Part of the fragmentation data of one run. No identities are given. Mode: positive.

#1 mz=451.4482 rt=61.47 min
[397.4308]=100 | [377.4172]=15 | [359.4276]=5.

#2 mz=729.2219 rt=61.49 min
[712.7437]=26 | [711.7038]=100 | [710.7137]=48 | [686.6143]=27 | [685.6937]=76 | [670.5421]=23 | [669.5830]=58 | [631.6445]=11 | [630.5875]=11 | [587.6777]=9 | [565.6276]=12 | [545.6478]=11 | [489.4274]=9 | [393.4161]=27 | [392.3990]=57 | [391.4003]=67 | [390.3998]=89 | [365.2544]=12 | [364.3643]=17 | [340.3644]=12 | [339.4181]=16 | [337.4163]=14.

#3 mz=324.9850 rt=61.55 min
[308.2471]=20 | [307.2239]=87 | [306.3102]=31 | [281.2535]=8 | [279.2668]=9 | [267.2064]=24 | [266.0998]=14 | [265.0506]=100 | [264.1947]=5 | [263.1845]=5 | [247.2829]=4 | [237.0874]=8 | [233.0726]=5 | [227.2376]=6 | [209.1709]=5 | [193.1650]=9 | [170.1459]=4 | [169.0674]=5 | [123.0436]=10.

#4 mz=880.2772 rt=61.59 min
[311.0974]=6 | [239.0754]=24 | [238.0793]=27 | [237.0789]=100 | [163.0602]=5.

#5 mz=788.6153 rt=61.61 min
[184.9912]=12 | [184.0074]=100.

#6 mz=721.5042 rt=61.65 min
[703.8201]=23 | [702.6981]=5 | [663.7164]=5 | [661.6609]=8 | [580.7736]=27 | [185.0305]=11 | [184.0221]=100.

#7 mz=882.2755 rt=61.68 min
[313.0941]=5 | [311.0970]=5 | [241.0714]=4 | [240.0765]=11 | [239.0754]=56 | [238.0793]=45 | [237.0788]=100 | [163.0602]=6.

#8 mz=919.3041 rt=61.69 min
[909.0203]=19 | [903.0118]=14 | [901.9117]=92 | [900.8838]=91 | [883.8030]=18 | [882.9821]=16 | [860.6978]=41 | [859.7463]=97 | [858.6490]=81 | [856.5293]=16 | [837.7719]=45 | [836.7380]=100 | [834.7794]=17 | [832.7215]=28 | [831.3830]=33 | [756.7413]=13 | [755.5904]=13 | [734.7094]=22 | [645.7124]=16 | [629.2552]=17 | [603.5948]=15 | [462.3096]=13.

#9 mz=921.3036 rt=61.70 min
[903.7226]=18 | [902.8596]=10 | [863.7289]=4 | [862.9780]=15 | [861.7429]=7 | [860.9638]=10 | [860.2949]=12 | [858.7540]=5 | [839.9353]=16 | [838.7985]=18 | [836.7507]=100 | [835.7377]=77 | [805.6954]=5 | [796.6676]=6 | [787.8933]=8 | [738.6547]=7 | [736.7574]=17 | [735.7714]=18 | [612.7138]=6 | [552.7110]=6 | [532.4196]=6 | [311.3070]=5.

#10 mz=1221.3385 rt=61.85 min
[1187.3658]=100 | [1186.6542]=29 | [1185.1768]=8 | [1171.1820]=17 | [652.3575]=9 | [579.1779]=5 | [578.2469]=7 | [504.8105]=23 | [503.0548]=18 | [445.2455]=20 | [431.2516]=23 | [430.1725]=18 | [429.1720]=50 | [372.1910]=5 | [371.1776]=11 | [370.1342]=6 | [357.1745]=18 | [356.1866]=8 | [355.0992]=37 | [341.0496]=8 | [299.2390]=7 | [281.0842]=16.

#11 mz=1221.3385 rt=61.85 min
[1203.1119]=5 | [1186.1581]=100 | [1167.6903]=7 | [947.1822]=8 | [873.9452]=5 | [834.7832]=6 | [503.1320]=13 | [446.1406]=6 | [430.1213]=13 | [429.1497]=21 | [371.1909]=13 | [356.0318]=15 | [355.1408]=19 | [342.0062]=9 | [341.0112]=7 | [266.9794]=5.

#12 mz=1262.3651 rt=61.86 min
[1193.8375]=100 | [1175.6851]=93 | [1174.9486]=95 | [1100.4656]=13 | [1087.0398]=82 | [1085.1354]=19 | [1059.7502]=31 | [1030.6331]=29 | [907.1178]=10 | [893.1832]=33 | [885.6222]=32 | [846.8311]=24 | [846.1154]=44 | [839.8710]=39 | [827.9404]=7 | [818.6959]=15 | [796.6464]=36 | [788.6818]=21 | [743.9462]=30 | [669.1974]=7 | [497.5908]=20 | [465.3800]=19.

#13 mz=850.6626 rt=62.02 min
[791.6971]=11 | [790.6522]=6 | [709.6921]=100 | [651.6343]=4 | [183.9964]=64.

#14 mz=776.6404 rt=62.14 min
[733.6794]=5 | [652.6699]=34 | [635.6213]=6 | [185.9827]=7 | [184.9836]=24 | [184.0008]=100.

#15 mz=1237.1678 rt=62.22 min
[1221.1509]=12 | [1205.1013]=29 | [1203.9900]=7 | [1203.0499]=67 | [1189.0750]=100 | [1115.1033]=25 | [1101.0653]=45 | [1100.1854]=4 | [1027.0735]=6.

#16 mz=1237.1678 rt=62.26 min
[1220.2135]=14 | [1204.1519]=19 | [1203.0974]=7 | [1202.0605]=58 | [1188.0149]=100 | [1114.1078]=26 | [1113.2611]=6 | [1100.0327]=43 | [1099.0441]=7 | [1026.1793]=5.

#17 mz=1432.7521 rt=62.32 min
[1416.9542]=48 | [1415.4480]=90 | [1414.5741]=63 | [1373.3002]=77 | [1372.2523]=100 | [1322.5153]=87 | [1318.2886]=56 | [1254.1138]=59 | [1232.4459]=47 | [1167.9352]=32 | [1161.9552]=50 | [1148.9497]=88 | [1134.9192]=42 | [1128.4645]=39 | [1067.3477]=46 | [976.1274]=55 | [873.0601]=61 | [862.9421]=36 | [852.9845]=33 | [822.8022]=100 | [768.9413]=73 | [595.4213]=52.

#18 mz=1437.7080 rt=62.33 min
[1419.5536]=100 | [1397.4963]=52 | [1394.9734]=53 | [1392.6288]=36 | [1353.1115]=50 | [1298.8363]=86 | [1275.0378]=31 | [1254.1006]=58 | [1170.3524]=99 | [1131.0249]=35 | [1069.1876]=28 | [972.2250]=28 | [954.8948]=35 | [945.7509]=41 | [876.6996]=85 | [854.0026]=83 | [796.7115]=33 | [749.6840]=37 | [718.9012]=45 | [557.3555]=30 | [529.4896]=32 | [453.4453]=32.

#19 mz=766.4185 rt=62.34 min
[723.5280]=20 | [707.4969]=16 | [668.4728]=19 | [625.5623]=4 | [603.5746]=7 | [322.3468]=6 | [295.3177]=5 | [294.3161]=5 | [279.2674]=5 | [184.0728]=100 | [164.0080]=20 | [146.9814]=17 | [120.9658]=13.

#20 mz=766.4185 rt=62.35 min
[749.5950]=8 | [748.7810]=9 | [747.8277]=4 | [723.5618]=100 | [708.7571]=7 | [707.5354]=87 | [706.6772]=5 | [668.5157]=36 | [641.7090]=7 | [625.5693]=32 | [406.3453]=5 | [183.9568]=15.

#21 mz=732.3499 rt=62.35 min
[714.7371]=23 | [713.7763]=9 | [591.7082]=62 | [394.2836]=11 | [393.4450]=23 | [392.3415]=24 | [365.3704]=5 | [364.3947]=4 | [340.3980]=6 | [183.9904]=100.

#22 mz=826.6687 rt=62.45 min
[725.5545]=4 | [685.6895]=100 | [684.7816]=8 | [683.7015]=5 | [627.6047]=11 | [183.9956]=34.

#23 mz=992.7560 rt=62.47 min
[975.6878]=13 | [974.7254]=22 | [957.0777]=7 | [934.8654]=5 | [933.7495]=5 | [932.7387]=9 | [907.7300]=6 | [905.0910]=5 | [868.6289]=6 | [852.7878]=6 | [838.2954]=5 | [830.7171]=58 | [829.6388]=5 | [810.7245]=5 | [668.7012]=100 | [650.9604]=5.

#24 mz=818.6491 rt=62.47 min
[186.0775]=10 | [185.0768]=23 | [184.0731]=100.

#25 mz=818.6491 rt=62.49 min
[800.7643]=12 | [775.6459]=14 | [759.6177]=21 | [656.7430]=8 | [633.6821]=82 | [619.7681]=4 | [186.0119]=16 | [185.0209]=27 | [184.0195]=100.

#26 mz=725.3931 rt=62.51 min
[708.4162]=34 | [707.5649]=9 | [351.4045]=100 | [350.7714]=5 | [340.0163]=25 | [333.3654]=26.

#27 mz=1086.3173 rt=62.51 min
[1070.1794]=31 | [1054.2008]=33 | [1052.2339]=45 | [1051.1140]=8 | [1038.3361]=100 | [1037.5826]=47 | [578.2291]=17 | [577.1926]=10 | [504.1554]=47 | [503.1685]=51 | [445.1223]=11 | [430.1270]=39 | [429.0828]=64 | [372.2051]=9 | [371.1624]=9 | [356.0777]=49 | [355.1151]=88 | [342.1642]=9 | [341.0820]=18 | [282.0663]=12 | [281.0591]=32 | [267.0037]=13.

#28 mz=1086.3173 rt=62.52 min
[1069.1187]=24 | [1068.2396]=5 | [1053.1206]=29 | [1051.1827]=31 | [1037.2671]=84 | [1036.5162]=28 | [1035.3705]=5 | [965.1611]=6 | [799.0316]=7 | [577.1436]=14 | [519.2282]=7 | [503.0994]=66 | [445.1084]=18 | [429.0818]=67 | [415.0805]=5 | [371.0763]=12 | [355.0691]=100 | [341.0068]=22 | [324.9553]=5 | [281.0493]=28 | [267.0110]=10.

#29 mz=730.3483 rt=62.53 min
[712.6347]=17 | [392.2827]=100 | [367.3961]=6 | [364.2459]=19 | [339.2347]=25.

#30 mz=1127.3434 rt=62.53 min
[1111.4337]=25 | [1110.3719]=72 | [1108.2100]=29 | [1085.2000]=22 | [1068.5139]=88 | [1054.0536]=26 | [1040.0182]=100 | [1026.9585]=22 | [1015.2272]=31 | [995.7982]=25 | [984.8033]=38 | [966.3738]=32 | [892.4062]=24 | [868.7128]=25 | [838.6959]=26 | [822.9070]=38 | [790.6944]=23 | [773.6956]=22 | [770.8636]=21 | [561.4681]=21 | [469.3994]=21 | [277.9634]=21.

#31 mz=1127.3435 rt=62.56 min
[1110.9543]=21 | [1109.8945]=100 | [1108.9705]=21 | [1091.9337]=20 | [1068.0155]=42 | [1067.1545]=19 | [1065.9639]=14 | [1039.0258]=88 | [1036.9391]=13 | [1025.8820]=12 | [1007.5500]=13 | [965.1193]=33 | [955.3903]=15 | [950.7330]=20 | [898.7452]=16 | [839.7171]=27 | [834.4255]=28 | [741.2241]=15 | [669.0390]=19 | [611.6648]=14 | [551.3246]=13 | [385.2720]=12.

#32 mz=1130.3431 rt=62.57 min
[1114.0834]=100 | [1112.1366]=40 | [1071.0192]=21 | [1070.1385]=23 | [1045.7697]=41 | [1044.5895]=14 | [1041.9537]=55 | [1015.8585]=14 | [967.1047]=20 | [925.4113]=14 | [911.0568]=14 | [878.1992]=13 | [841.0561]=15 | [833.1868]=13 | [818.0339]=16 | [815.2229]=22 | [705.6154]=14 | [548.4578]=25 | [499.4380]=13 | [498.4340]=19 | [427.3659]=16 | [341.3480]=14.

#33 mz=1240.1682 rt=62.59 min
[1223.1302]=39 | [1222.0640]=10 | [1207.1199]=26 | [1205.0762]=42 | [1191.1156]=100 | [1190.4043]=20 | [1133.1256]=52 | [1132.3562]=17 | [1131.3088]=5 | [1117.0941]=23 | [1116.1448]=5 | [1103.1049]=31 | [1102.1667]=6 | [1029.0944]=6.

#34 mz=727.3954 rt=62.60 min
[710.5159]=59 | [709.7521]=100 | [683.6687]=5 | [669.8063]=22 | [668.6552]=57 | [667.5571]=5 | [629.7297]=15 | [606.5945]=10 | [568.9676]=5 | [552.6485]=8 | [493.4899]=5 | [454.5023]=20 | [453.4150]=6 | [365.3100]=15 | [364.3491]=33 | [363.4218]=5 | [353.4340]=49 | [351.3398]=78 | [342.1179]=19 | [341.1728]=9 | [340.0541]=10 | [333.4141]=23.

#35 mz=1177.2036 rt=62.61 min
[1161.1232]=34 | [1159.9448]=17 | [1145.1780]=28 | [1144.5632]=12 | [1143.1229]=42 | [1129.0878]=100 | [1070.9490]=5 | [1055.1991]=13 | [1054.3911]=8 | [1041.1249]=47 | [1040.1949]=4 | [1015.9373]=4 | [967.0433]=9 | [953.1189]=4.

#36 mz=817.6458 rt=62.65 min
[799.8502]=6 | [774.5933]=5 | [655.6846]=39 | [654.6858]=8 | [632.6299]=6 | [185.0366]=17 | [183.9586]=100.

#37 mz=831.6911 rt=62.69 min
[813.7007]=38 | [788.5944]=27 | [690.6771]=4 | [669.7263]=5 | [183.9649]=100.

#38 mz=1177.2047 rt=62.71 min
[1160.9937]=12 | [1160.1414]=38 | [1158.9288]=45 | [1144.2103]=29 | [1143.5348]=12 | [1142.1536]=53 | [1141.1665]=10 | [1129.2826]=11 | [1128.0005]=100 | [1126.5978]=9 | [1117.0732]=8 | [1053.9811]=57 | [1052.8374]=9 | [1040.0906]=42 | [1015.8135]=10 | [1014.8566]=16 | [966.0394]=12 | [952.0469]=18 | [892.0309]=17 | [811.8690]=8 | [633.5204]=10 | [548.2773]=10.

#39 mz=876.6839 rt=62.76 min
[876.6879]=100 | [184.0730]=37.

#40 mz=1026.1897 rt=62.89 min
[865.6905]=54 | [864.6878]=100 | [729.9218]=28 | [728.9203]=15 | [669.9589]=8 | [655.9003]=16 | [654.9039]=10 | [595.9370]=23 | [594.9356]=18 | [535.9705]=11 | [534.9665]=14 | [461.9500]=13 | [460.9507]=14 | [401.9854]=9 | [400.9833]=13 | [344.9766]=8 | [281.0501]=12 | [225.0422]=11 | [221.0836]=16 | [207.0320]=7 | [149.0444]=39 | [147.0654]=19.

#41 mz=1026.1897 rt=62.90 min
[1010.1758]=13 | [994.1478]=100 | [906.1801]=21 | [905.2692]=4.

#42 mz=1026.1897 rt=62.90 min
[864.6883]=22 | [742.9730]=26 | [728.9208]=100 | [668.9546]=18 | [654.9028]=36 | [608.9882]=17 | [594.9355]=53 | [534.9692]=36 | [475.0022]=12 | [460.9504]=32 | [400.9837]=29 | [359.0290]=7 | [344.9742]=7 | [341.0175]=15 | [299.0615]=9 | [281.0507]=21 | [239.0945]=12 | [225.0426]=16 | [221.0841]=53 | [207.0320]=8 | [149.0446]=56 | [147.0655]=34.

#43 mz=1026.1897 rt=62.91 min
[1009.1526]=14 | [993.1196]=100 | [905.1074]=25.

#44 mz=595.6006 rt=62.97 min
[329.3426]=21 | [328.3397]=43 | [327.3364]=23 | [312.3162]=47 | [311.3123]=100 | [310.3309]=21 | [310.3080]=50 | [309.3260]=16.

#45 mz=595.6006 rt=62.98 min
[577.6773]=11 | [576.6740]=7 | [329.3650]=10 | [328.3800]=28 | [327.3911]=18 | [312.3341]=7 | [311.3451]=48 | [310.3829]=100.

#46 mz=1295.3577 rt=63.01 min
[1278.2114]=10 | [1261.3732]=100 | [1260.5642]=36 | [1259.5836]=22 | [1216.7885]=10 | [1111.1140]=8 | [891.0800]=8 | [799.7910]=7 | [579.3222]=7 | [505.1862]=11 | [504.1214]=15 | [503.0200]=39 | [431.2070]=11 | [430.2196]=23 | [429.2292]=24 | [371.1683]=9 | [356.9929]=10 | [356.0370]=18 | [355.1118]=38 | [341.0810]=15 | [286.0230]=7 | [281.0577]=14.

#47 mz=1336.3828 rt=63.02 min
[1319.2809]=40 | [1301.8351]=23 | [1283.3387]=32 | [1278.0566]=21 | [1249.1403]=100 | [1248.2460]=33 | [1246.9650]=44 | [1220.3412]=28 | [1210.1520]=26 | [1191.9722]=24 | [1179.7285]=31 | [1176.3845]=39 | [1152.0538]=30 | [1121.9692]=22 | [1110.2202]=23 | [1003.8972]=27 | [1001.5560]=20 | [986.8474]=43 | [938.5307]=26 | [870.7817]=41 | [816.9749]=33 | [403.4604]=20.

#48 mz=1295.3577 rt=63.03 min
[1277.2367]=12 | [1260.3966]=100 | [1259.7600]=67 | [1258.8224]=15 | [1242.5247]=12 | [1038.9131]=9 | [1021.6952]=9 | [890.4629]=8 | [816.2861]=8 | [578.1808]=7 | [504.2462]=30 | [503.2896]=35 | [445.1530]=17 | [430.2006]=36 | [429.1505]=63 | [372.2887]=7 | [356.1791]=16 | [355.1521]=49 | [342.1080]=7 | [341.0470]=20 | [327.1382]=7 | [324.9871]=14.

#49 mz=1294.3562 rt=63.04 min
[1277.1819]=4 | [1276.2106]=8 | [1259.1117]=100 | [1257.8799]=14 | [1242.4320]=6 | [503.0948]=40 | [445.1006]=9 | [429.0547]=26 | [371.0340]=7 | [355.0792]=39 | [341.1193]=9 | [326.9510]=7 | [280.9473]=16.

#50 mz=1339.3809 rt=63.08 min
[1324.4027]=24 | [1323.2015]=77 | [1307.2317]=47 | [1299.2094]=15 | [1279.5773]=32 | [1251.1323]=29 | [1192.2885]=96 | [1177.1461]=50 | [1166.7745]=27 | [1117.7163]=25 | [1070.1786]=55 | [1009.8761]=35 | [850.8968]=100 | [811.7746]=15 | [803.7803]=71 | [776.2471]=12 | [705.6819]=49 | [598.6898]=22 | [532.8755]=29.

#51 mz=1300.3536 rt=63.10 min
[1300.3442]=100 | [1265.1781]=1.

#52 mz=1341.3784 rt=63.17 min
[1325.1426]=100 | [1323.9567]=67 | [1296.5037]=27 | [1281.2297]=26 | [1277.3644]=31 | [1263.5890]=23 | [1257.0121]=39 | [1256.1635]=50 | [1253.0251]=36 | [1181.8037]=26 | [1155.8928]=23 | [1031.9646]=23 | [935.8468]=23 | [903.7009]=27 | [846.7001]=20 | [803.5663]=36 | [665.2470]=34 | [663.3633]=21 | [638.5630]=25 | [530.4490]=18 | [520.5276]=17 | [488.4201]=18.

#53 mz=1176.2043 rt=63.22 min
[1159.2117]=47 | [1158.2623]=16 | [1143.2595]=22 | [1141.2118]=65 | [1140.2355]=10 | [1127.1198]=100 | [1116.3833]=4 | [1091.4988]=4 | [1053.2085]=18 | [1039.1478]=83 | [1038.4045]=5 | [1014.9598]=4 | [1014.0021]=5 | [965.1922]=21 | [951.0880]=16 | [877.1404]=5 | [817.2303]=4 | [743.0494]=4 | [547.4626]=9.

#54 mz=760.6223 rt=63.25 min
[742.6174]=14 | [619.6293]=100 | [422.3457]=14 | [421.3417]=24 | [420.3668]=15 | [397.3607]=4 | [396.3635]=6 | [394.2836]=9 | [393.2853]=16 | [392.3131]=12 | [368.3283]=5 | [366.2421]=7 | [365.2712]=15 | [364.2643]=12 | [340.2996]=5 | [183.9901]=33.

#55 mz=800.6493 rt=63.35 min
[782.7617]=6 | [757.6282]=6 | [740.6777]=5 | [659.6663]=46 | [638.7386]=16 | [184.0099]=100.

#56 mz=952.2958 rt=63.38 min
[903.2892]=100 | [902.4051]=12 | [681.2393]=7 | [237.0316]=17.

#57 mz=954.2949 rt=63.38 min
[311.0970]=6 | [239.0753]=19 | [238.0792]=24 | [237.0788]=100 | [163.0602]=5.

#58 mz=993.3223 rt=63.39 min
[985.9293]=17 | [978.0717]=19 | [977.1360]=87 | [976.0665]=46 | [968.9396]=23 | [955.5674]=22 | [931.2747]=16 | [912.6973]=14 | [905.9977]=100 | [854.9146]=16 | [849.6365]=25 | [832.1528]=24 | [822.7401]=29 | [810.8097]=32 | [684.0153]=14 | [610.1254]=13 | [575.5110]=14 | [545.5014]=15 | [496.8291]=27 | [412.4493]=15 | [406.4741]=17 | [313.2762]=12.

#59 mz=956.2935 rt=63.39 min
[313.0946]=4 | [240.0769]=9 | [239.0755]=48 | [238.0794]=43 | [237.0789]=100 | [163.0602]=5.

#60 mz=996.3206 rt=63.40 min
[979.1700]=34 | [978.2390]=69 | [937.9011]=17 | [937.1096]=28 | [935.9364]=17 | [924.9893]=14 | [910.1464]=14 | [908.0417]=51 | [881.8068]=12 | [834.6013]=21 | [773.9341]=21 | [605.5877]=13 | [519.1191]=20 | [503.2416]=12 | [445.3230]=51 | [429.0567]=30 | [371.1530]=100 | [359.0597]=14 | [355.0933]=37 | [341.0017]=35 | [325.0066]=16 | [266.8535]=18.

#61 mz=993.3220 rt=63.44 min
[976.9183]=19 | [976.0033]=38 | [975.2904]=33 | [935.6923]=23 | [934.6335]=10 | [933.6655]=24 | [911.6385]=21 | [905.8187]=33 | [905.1133]=100 | [870.7802]=23 | [854.1046]=11 | [831.1695]=45 | [829.7192]=22 | [811.8710]=14 | [807.7875]=11 | [799.5452]=17 | [757.1957]=9 | [712.6972]=10 | [711.3218]=9 | [683.5645]=10 | [549.2615]=9 | [359.0878]=9.

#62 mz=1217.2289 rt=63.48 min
[1199.9351]=100 | [1158.1830]=54 | [1156.4066]=37 | [1143.8678]=30 | [1133.2172]=72 | [1130.0576]=63 | [1114.1897]=31 | [1102.3125]=33 | [1088.9303]=36 | [1042.1715]=60 | [1001.7784]=29 | [958.9846]=39 | [892.3927]=47 | [831.6492]=29 | [820.7650]=37 | [797.9450]=53 | [664.6816]=33 | [623.1694]=29 | [591.4274]=30 | [525.3895]=35 | [403.4214]=35 | [302.1350]=31.

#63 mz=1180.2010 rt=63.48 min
[1163.0604]=7 | [1162.0020]=5 | [1147.2186]=9 | [1146.1760]=5 | [1145.0718]=100 | [1131.0948]=34 | [1073.0583]=10 | [1057.1366]=9 | [1043.1661]=22 | [1042.2030]=10 | [969.0811]=7.

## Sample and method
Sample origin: Homo sapiens
Mass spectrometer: LTQ Orbitrap Velos
Sample: material: Calu-3 2B4 cells; time: 3 hours; treatment: MERS-CoV delta16 mutant infection; method: lipidomics, positive mode
Project: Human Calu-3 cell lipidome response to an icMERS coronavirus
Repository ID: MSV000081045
